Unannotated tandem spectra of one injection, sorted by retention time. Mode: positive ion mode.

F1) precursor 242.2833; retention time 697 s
83.0827:7%
89.0624:8%
99.0968:8%
139.1120:6%
146.0984:8%
163.1460:5%
167.0748:4%
226.2244:10%
242.2842:100%

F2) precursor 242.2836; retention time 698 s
85.1019:7%
99.0074:12%
102.9482:7%
118.0707:12%
145.9673:12%
149.1407:10%
182.1621:10%
197.1674:15%
207.1707:9%
223.0662:6%
240.1914:6%
240.2125:5%
242.2842:100%

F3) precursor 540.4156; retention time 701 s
87.0418:10%
97.1053:4%
117.0713:3%
121.0580:4%
123.1160:4%
130.0699:4%
142.0249:100%
144.0276:4%
165.1565:4%
195.1147:5%
210.1168:4%
266.1188:4%
282.2842:8%
284.1117:3%
446.4155:3%
521.4218:4%
538.4577:11%
538.5260:6%

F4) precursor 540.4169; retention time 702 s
86.1026:9%
101.0939:9%
142.0262:100%
143.0257:14%
147.0415:8%
147.9761:8%
175.1521:10%
177.0886:8%
269.8973:8%
274.2692:8%
282.2841:22%
283.2645:10%
300.2893:10%
351.3064:9%
391.2459:8%
394.3155:10%
492.5794:13%
538.4596:8%

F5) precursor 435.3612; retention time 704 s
98.9837:100%
108.0497:4%
116.9931:17%
135.1130:3%
140.0177:4%
141.0699:4%
161.1326:3%
162.0298:4%
165.0950:4%
179.1036:4%
278.2519:3%
311.2933:4%
319.2234:3%
340.8506:3%
354.1948:3%
368.0221:4%
375.3235:4%
397.3857:3%

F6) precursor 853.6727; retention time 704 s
121.0998:1%
124.0887:1%
169.0016:2%
175.9829:2%
283.2632:6%
284.2673:2%
311.2947:11%
312.3026:7%
313.3059:3%
366.1810:2%
586.0672:2%
649.5551:2%
672.5120:1%
765.9406:1%
807.9952:4%
849.7062:2%
850.7181:2%
853.6742:100%

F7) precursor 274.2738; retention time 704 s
79.0533:16%
90.0538:9%
102.0934:16%
135.1163:12%
154.0191:15%
168.9949:14%
173.1299:14%
177.1553:9%
189.0524:18%
202.1017:13%
203.8825:12%
212.2411:12%
224.8678:7%
230.2406:10%
237.2219:10%
255.2360:8%
274.2743:100%

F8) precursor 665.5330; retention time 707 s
79.0519:2%
99.0763:2%
115.0762:3%
117.0911:4%
161.0546:2%
173.1518:5%
175.1311:6%
177.1496:3%
183.0693:2%
283.2634:4%
291.2153:3%
309.2757:2%
323.9033:2%
447.3156:2%
587.4702:3%
662.4517:6%
663.4315:31%
665.5347:100%

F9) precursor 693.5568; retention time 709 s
95.0840:8%
109.0997:8%
150.0641:7%
276.7387:6%
283.2737:6%
284.2899:10%
308.2938:13%
326.3016:14%
327.3123:7%
534.5241:21%
535.5289:6%
549.5020:11%
552.5337:100%
553.5429:37%
554.5447:13%
650.5102:6%
691.5510:30%
693.5466:19%

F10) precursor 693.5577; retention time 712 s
133.0915:4%
255.2935:4%
267.2792:5%
282.2776:8%
284.2960:4%
308.2937:6%
326.3042:14%
397.3693:4%
534.5221:10%
535.5337:8%
550.4938:4%
551.5120:5%
552.5334:100%
553.5381:21%
554.5386:8%
691.4548:5%
691.5513:43%
693.5481:10%

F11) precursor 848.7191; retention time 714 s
87.0428:4%
95.0834:5%
184.0750:5%
283.2627:86%
284.2654:13%
285.2766:7%
311.2946:100%
312.2996:10%
665.6191:3%
807.9973:9%
848.7183:48%

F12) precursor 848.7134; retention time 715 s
83.0827:4%
97.1017:4%
117.0877:5%
123.1172:3%
177.1653:3%
283.2636:100%
284.2655:14%
311.2931:84%
312.2965:27%
313.2903:5%
327.2928:3%
682.6436:6%
683.6472:8%
807.9958:6%
848.7173:85%

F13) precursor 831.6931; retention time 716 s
264.2682:4%
283.2631:100%
284.2641:10%
311.2942:87%
312.2975:16%

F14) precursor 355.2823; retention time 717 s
75.0213:11%
81.0676:13%
83.0852:16%
84.0804:13%
151.1432:14%
161.1348:13%
170.0533:15%
179.1734:14%
244.0398:12%
295.1453:14%
308.8048:15%
325.8112:11%
331.8117:15%
338.3174:11%
349.8088:11%
353.2241:13%
353.2988:13%
355.2772:100%

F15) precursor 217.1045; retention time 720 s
157.1718:5%
174.1902:12%
217.1037:100%

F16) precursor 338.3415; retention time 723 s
83.0758:17%
93.0595:15%
114.0806:17%
121.8428:15%
128.1014:18%
137.1326:23%
163.1429:16%
171.1391:23%
177.0592:17%
219.8732:15%
226.2171:23%
235.1512:19%
258.1656:20%
282.2803:15%
308.9053:17%
321.3136:21%
336.2486:22%
338.3455:100%

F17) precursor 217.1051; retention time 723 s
157.1797:11%
183.0415:8%
217.1024:100%

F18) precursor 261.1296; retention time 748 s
81.0719:9%
86.0946:10%
141.0946:13%
194.9281:12%
199.1732:24%
225.8830:7%
231.9032:7%
236.8789:13%
239.9060:11%
244.1668:11%
249.9032:10%
259.1185:22%
261.1285:100%

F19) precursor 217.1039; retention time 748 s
92.8980:14%
133.9792:5%
151.9423:23%
174.8799:19%
188.0927:9%
217.1048:100%

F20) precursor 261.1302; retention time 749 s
98.9819:9%
197.0984:4%
200.1284:10%
229.9334:10%
233.9088:8%
259.1147:5%
261.1302:100%

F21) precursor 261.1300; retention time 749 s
86.0215:4%
118.9620:7%
185.2401:11%
226.8854:7%
231.8971:14%
236.8824:11%
244.1732:9%
261.1283:100%

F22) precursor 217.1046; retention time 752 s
84.9578:8%
92.8973:8%
133.9291:8%
152.9295:9%
174.9007:10%
175.1783:9%
181.9004:5%
217.1037:100%

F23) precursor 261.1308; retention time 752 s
109.0966:11%
127.9756:9%
137.9618:15%
151.0863:12%
161.0919:9%
208.8865:13%
225.8690:10%
226.8829:10%
228.8640:20%
231.8993:10%
249.9111:8%
261.1325:100%

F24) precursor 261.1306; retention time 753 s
186.9308:13%
187.8682:13%
190.8716:13%
199.1724:15%
214.9281:16%
231.2537:15%
256.8328:8%
256.9259:14%
257.0999:5%
259.0894:6%
261.1295:100%

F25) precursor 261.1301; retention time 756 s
115.9597:8%
119.0828:10%
123.9521:7%
164.9776:7%
185.9183:10%
204.9343:12%
232.0746:5%
233.0520:10%
254.8883:15%
259.1030:10%
261.1321:100%

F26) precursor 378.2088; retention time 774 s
147.0124:15%
174.9937:14%
193.0320:13%
195.0117:13%
195.1211:13%
240.8822:19%
255.0252:13%
261.3120:14%
283.1113:15%
311.9349:15%
322.3748:20%
332.8391:13%
332.8622:21%
335.1651:49%
337.1810:25%
355.1971:100%
356.1987:66%
370.8451:13%

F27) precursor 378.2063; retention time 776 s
119.0340:14%
132.9565:14%
144.9785:13%
175.0216:15%
183.0127:14%
204.0226:15%
215.0514:12%
229.0476:13%
238.9129:13%
276.8743:23%
331.1444:18%
335.1673:31%
336.1686:39%
337.1866:33%
338.2059:19%
354.1849:19%
355.1921:100%
356.1876:28%

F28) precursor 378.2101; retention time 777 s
83.0180:12%
138.9811:10%
141.0007:19%
167.0135:19%
171.0095:9%
199.0224:13%
208.0099:11%
270.0961:10%
301.1317:10%
319.1566:10%
320.8810:10%
331.1305:14%
335.1689:24%
336.1805:11%
337.1844:15%
342.8654:10%
354.8840:15%
355.1909:100%

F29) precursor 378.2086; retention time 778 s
151.9750:19%
155.0101:16%
175.9606:15%
199.1176:18%
209.8898:21%
255.0960:16%
286.7010:18%
297.8151:18%
308.9864:15%
329.8378:17%
335.1608:32%
337.1949:27%
337.8757:16%
338.1834:25%
339.7671:21%
353.1776:51%
355.1916:100%
356.1960:18%

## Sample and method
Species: Homo sapiens
Mass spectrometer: maXis
Preparation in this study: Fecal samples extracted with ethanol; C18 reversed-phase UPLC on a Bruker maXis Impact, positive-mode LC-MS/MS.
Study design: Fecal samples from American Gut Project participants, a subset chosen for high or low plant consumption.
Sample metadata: extract: ethanol; material: feces; method: C18 RP-UPLC, Bruker maXis Impact, positive mode
Project: AGP high/low plant consumption subset
Tags: fecal, human
